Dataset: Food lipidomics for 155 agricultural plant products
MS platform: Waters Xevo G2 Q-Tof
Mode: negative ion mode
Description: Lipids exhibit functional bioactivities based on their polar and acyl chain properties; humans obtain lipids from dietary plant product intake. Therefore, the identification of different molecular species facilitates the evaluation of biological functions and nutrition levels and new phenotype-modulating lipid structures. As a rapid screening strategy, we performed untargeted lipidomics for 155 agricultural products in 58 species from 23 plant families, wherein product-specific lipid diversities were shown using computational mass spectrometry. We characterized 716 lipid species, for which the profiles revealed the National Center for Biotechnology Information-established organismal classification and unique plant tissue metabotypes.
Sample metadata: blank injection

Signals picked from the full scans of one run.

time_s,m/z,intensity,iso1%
364,324.716,2.3e2,-
364,255.820,2.0e2,-
364,185.043,4.7e1,-
364,139.008,1.4e2,-
364,218.878,9.4e1,-
365,100.932,3.4e2,-
365,142.041,2.0e2,-
365,430.628,1.8e2,-
365,199.804,1.9e2,-
366,130.991,8.2e1,-
366,257.819,3.2e2,-
366,174.957,1.4e2,-
366,191.859,2.0e2,-
366,318.720,1.3e2,-
367,121.039,3.6e2,-
367,158.975,3.7e2,-
367,197.812,3.8e2,-
367,162.836,2.2e2,-
368,189.866,8.0e1,-
368,123.056,1.8e2,-
368,137.010,1.3e2,-
369,121.042,2.0e2,-
369,182.839,1.6e2,-
369,162.841,1.2e2,-
369,322.717,3.7e2,-
369,318.715,1.7e2,-
369,137.032,1.7e2,-
370,136.054,1.5e2,-
370,286.755,1.1e2,-
370,189.863,2.6e2,-
370,106.039,2.4e2,-
370,191.021,2.6e2,-
370,216.880,1.2e2,-
370,107.022,1.2e2,-
371,122.037,1.8e2,-
371,671.461,1.2e2,-
371,145.050,3.6e2,-
371,255.820,3.3e2,-
371,263.901,2.8e2,-
371,137.033,2.2e2,-
371,142.881,3.3e2,-
371,182.840,1.4e2,-
371,181.941,1.2e2,-
372,144.881,3.5e2,-
372,199.810,1.1e2,-
372,146.966,3.4e2,-
372,299.204,2.4e2,-
373,189.857,1.5e2,-
373,243.903,3.9e2,-
373,144.885,2.8e2,-
373,485.292,1.1e2,-
373,255.826,2.0e2,-
373,157.053,1.8e2,-
373,137.012,3.8e2,-
373,146.881,1.2e2,-
373,197.907,1.1e2,-
374,288.753,1.5e2,-
374,123.057,2.2e2,-
374,129.018,1.8e2,-
374,199.805,2.5e2,-
374,130.041,1.2e2,-
375,158.974,2.2e2,-
375,671.471,1.9e2,-
375,162.895,2.6e2,-
375,324.711,2.4e2,-
375,100.931,3.1e2,-
376,257.823,3.1e2,-
377,123.058,1.5e2,-
377,146.964,2.6e2,-
377,136.052,2.3e2,-
377,113.003,9.0e1,-
378,158.970,3.5e2,-
378,106.040,2.6e2,-
378,191.019,3.4e2,-
378,288.753,2.8e2,-
378,299.198,2.8e2,-
378,162.840,1.9e2,-
379,142.883,3.8e2,-
379,121.042,2.2e2,-
379,148.052,1.8e2,-
379,144.885,2.0e2,-
380,195.811,3.5e2,-
380,100.934,2.6e2,-
381,671.462,2.1e2,-
381,158.977,2.0e2,-
381,299.201,3.8e2,-
381,134.038,1.6e2,-
381,164.839,6.7e1,-
381,199.806,2.5e2,-
381,121.032,1.2e2,-
382,144.881,2.9e2,-
382,324.719,2.7e2,-
382,223.843,2.1e2,-
382,181.938,1.7e2,-
382,261.892,1.6e2,-
382,318.720,1.5e2,-
382,106.038,2.4e2,-
383,218.878,1.9e2,-
383,146.970,2.6e2,-
383,120.056,2.2e2,-
